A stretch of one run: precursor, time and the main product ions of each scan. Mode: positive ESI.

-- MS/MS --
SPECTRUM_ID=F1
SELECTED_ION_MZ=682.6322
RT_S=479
#Peak m/z;Relative intensity
88.073;10
88.087;3
88.112;23
88.123;4
100.116;7
328.083;5
552.328;7
608.393;22
609.389;29
624.452;11
665.464;100
682.640;85

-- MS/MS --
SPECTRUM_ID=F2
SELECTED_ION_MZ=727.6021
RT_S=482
#Peak m/z;Relative intensity
629.554;19
645.534;20
665.520;100

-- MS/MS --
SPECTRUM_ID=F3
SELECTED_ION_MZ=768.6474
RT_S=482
#Peak m/z;Relative intensity
135.118;2
149.125;4
155.012;2
184.076;6
341.307;19
378.199;1
579.528;5
627.488;5
627.532;100
651.531;2
653.532;6
653.553;7
667.537;3
709.504;21
709.552;1
751.521;4
751.572;1
768.653;6

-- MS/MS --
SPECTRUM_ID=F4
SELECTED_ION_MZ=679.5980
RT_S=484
#Peak m/z;Relative intensity
59.062;21
662.457;25
679.604;100

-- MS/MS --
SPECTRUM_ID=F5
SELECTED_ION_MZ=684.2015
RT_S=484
#Peak m/z;Relative intensity
73.049;1
147.065;1
207.033;3
221.086;5
267.001;3
281.052;4
295.100;1
324.986;2
326.961;1
341.017;19
355.071;12
400.978;1
401.003;1
415.046;1
429.089;23
474.989;1
489.063;2
684.203;100

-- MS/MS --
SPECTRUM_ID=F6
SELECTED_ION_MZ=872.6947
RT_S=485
#Peak m/z;Relative intensity
165.090;6
429.373;100
445.376;6
687.616;2
687.657;2
785.604;5
855.651;4

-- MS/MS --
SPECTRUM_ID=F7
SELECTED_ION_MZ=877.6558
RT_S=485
#Peak m/z;Relative intensity
143.085;1
447.271;22
447.303;1
790.628;2
814.529;4
817.487;2
877.654;100

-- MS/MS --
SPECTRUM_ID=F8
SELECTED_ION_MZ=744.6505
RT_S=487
#Peak m/z;Relative intensity
184.074;18
453.358;3
603.537;100
629.540;4
744.650;8

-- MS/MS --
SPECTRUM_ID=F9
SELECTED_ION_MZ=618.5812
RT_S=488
#Peak m/z;Relative intensity
88.076;100
88.113;96
228.265;6

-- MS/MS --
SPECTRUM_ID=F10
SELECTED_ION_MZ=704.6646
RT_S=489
#Peak m/z;Relative intensity
143.156;6
313.280;25
392.285;10
563.545;31
599.510;25
704.660;100

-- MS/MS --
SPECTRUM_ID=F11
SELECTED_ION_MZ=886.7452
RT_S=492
#Peak m/z;Relative intensity
59.063;3
59.069;1
60.084;2
744.558;4
804.580;5
810.652;3
810.682;3
828.539;8
869.553;17
886.740;100

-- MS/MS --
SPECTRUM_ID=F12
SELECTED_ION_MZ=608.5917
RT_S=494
#Peak m/z;Relative intensity
133.085;4
250.238;6
590.584;100
591.346;13
608.592;20

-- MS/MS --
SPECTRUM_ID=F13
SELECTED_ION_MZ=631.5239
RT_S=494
#Peak m/z;Relative intensity
100.108;5
631.530;100

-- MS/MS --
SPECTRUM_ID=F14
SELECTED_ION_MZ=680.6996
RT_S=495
#Peak m/z;Relative intensity
88.113;2
327.085;4
383.146;5
439.201;6
439.218;2
495.260;21
551.327;14
565.519;4
607.368;1
607.395;27
663.455;100
680.698;8

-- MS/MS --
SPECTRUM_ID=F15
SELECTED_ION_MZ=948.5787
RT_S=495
#Peak m/z;Relative intensity
651.553;76
652.527;42
812.464;9
888.438;49
903.499;50
948.575;100

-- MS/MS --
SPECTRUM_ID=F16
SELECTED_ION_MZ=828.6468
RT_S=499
#Peak m/z;Relative intensity
146.980;2
184.077;2
189.163;1
197.080;21
198.082;3
205.200;1
219.105;3
231.099;2
237.112;2
289.254;2
445.377;2
623.504;3
645.487;29
645.513;4
769.476;32
779.599;2
793.593;11
793.619;19
810.674;2
811.612;11
811.643;9
828.648;100

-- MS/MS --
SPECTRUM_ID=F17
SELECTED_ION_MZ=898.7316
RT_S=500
#Peak m/z;Relative intensity
59.064;2
88.077;5
88.114;20
184.071;8
235.140;4
429.358;6
429.370;8
507.489;10
508.487;8
651.532;39
651.553;9
655.618;10
779.606;16
811.597;68
811.632;11
838.645;12
838.682;100
838.716;18
881.561;2
890.055;12
890.127;17

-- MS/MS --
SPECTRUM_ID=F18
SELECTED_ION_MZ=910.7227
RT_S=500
#Peak m/z;Relative intensity
88.114;1
100.113;3
233.182;1
321.229;1
429.367;3
432.354;3
492.371;11
552.396;1
793.619;1
809.584;1
811.623;1
815.350;3
828.511;1
828.546;3
850.396;1
850.619;3
850.653;2
852.693;4
878.600;1
893.586;2
907.753;1
910.721;100

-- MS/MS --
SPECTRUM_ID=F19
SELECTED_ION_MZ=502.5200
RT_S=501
#Peak m/z;Relative intensity
88.110;49
89.061;11
100.111;12
107.068;17
121.065;18
133.083;28
373.176;31
425.213;50
502.515;100

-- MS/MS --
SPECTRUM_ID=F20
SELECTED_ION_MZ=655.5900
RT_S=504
#Peak m/z;Relative intensity
59.060;10
311.240;40
325.227;24
637.551;11
637.630;11
638.316;79
655.600;100

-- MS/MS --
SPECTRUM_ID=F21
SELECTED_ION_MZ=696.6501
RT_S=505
#Peak m/z;Relative intensity
100.111;3
511.235;1
579.534;13
580.536;6
581.541;100
679.413;2
679.467;3
679.514;2
679.547;2
696.650;25

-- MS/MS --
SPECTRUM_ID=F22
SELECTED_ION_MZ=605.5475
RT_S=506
#Peak m/z;Relative intensity
95.085;1
215.081;2
223.050;2
252.269;3
264.270;13
265.240;2
265.270;7
271.204;1
279.114;6
282.280;2
335.177;5
493.189;2
575.593;3
587.579;2
587.604;4
605.546;100

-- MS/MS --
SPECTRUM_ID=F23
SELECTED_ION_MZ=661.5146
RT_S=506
#Peak m/z;Relative intensity
661.299;8
661.328;12
661.359;4
661.395;4
661.421;23
661.504;65
661.525;100
661.574;75

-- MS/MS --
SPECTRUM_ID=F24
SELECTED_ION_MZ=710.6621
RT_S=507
#Peak m/z;Relative intensity
88.114;60
100.117;16
177.114;8
178.117;12
278.229;13
605.596;32
623.605;8
623.625;9
693.448;41
693.476;87
710.670;100

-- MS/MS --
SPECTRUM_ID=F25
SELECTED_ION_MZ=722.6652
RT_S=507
#Peak m/z;Relative intensity
100.112;16
133.087;3
233.185;3
264.270;6
321.200;3
443.269;2
451.226;3
452.216;4
581.546;6
586.584;3
587.594;4
604.612;15
605.605;28
607.565;29
622.621;5
623.623;13
662.510;8
687.692;2
705.424;3
705.476;4
705.502;2
722.662;100

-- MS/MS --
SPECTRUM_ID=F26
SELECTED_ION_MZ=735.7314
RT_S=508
#Peak m/z;Relative intensity
88.113;25
184.072;4
185.079;1
262.261;1
264.268;4
282.278;1
581.536;1
612.603;2
612.629;1
630.619;18
636.585;1
648.627;8
718.541;1
735.734;100

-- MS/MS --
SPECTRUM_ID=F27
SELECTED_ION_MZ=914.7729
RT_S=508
#Peak m/z;Relative intensity
88.114;4
266.179;1
556.317;1
646.502;2
652.638;1
653.667;3
793.620;1
815.686;1
829.542;1
854.597;1
884.592;1
914.768;100

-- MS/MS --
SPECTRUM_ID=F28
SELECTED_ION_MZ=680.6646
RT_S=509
#Peak m/z;Relative intensity
263.248;12
381.295;6
383.321;27
407.314;37
409.337;12
439.194;10
495.268;19
495.284;5
551.323;37
551.348;3
575.500;57
607.358;6
607.383;17
607.407;8
662.666;2
663.450;100
663.472;14
663.484;11
680.673;6

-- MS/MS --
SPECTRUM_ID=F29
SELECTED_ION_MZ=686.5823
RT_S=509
#Peak m/z;Relative intensity
149.024;3
279.154;10
342.020;5
669.616;6
686.578;100

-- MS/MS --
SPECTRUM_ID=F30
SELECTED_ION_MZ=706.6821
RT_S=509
#Peak m/z;Relative intensity
59.063;10
184.062;2
184.074;2
409.321;4
439.353;4
629.533;9
689.565;13
706.678;100

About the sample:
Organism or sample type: Rattus norvegicus
Study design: Rats selectively bred for low (LCR) or high (HCR) running capacity were sampled at rest or after 10 minutes of exercise. Mitochondria isolated from gastrocnemius muscle were profiled by lipidomics-style LC-MS. The design compares exercise versus rest and the two lines.
Strain: high capacity runner (HCR)
Material: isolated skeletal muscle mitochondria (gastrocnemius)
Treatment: 10 minutes exercise
Method: positive mode
Title: Metabolomics Workbench ST000671 - GNPS - LCR/HCR rat mitochondrial study
Tags: Metabolomics Workbench, ST000671, MS analysis
Accession: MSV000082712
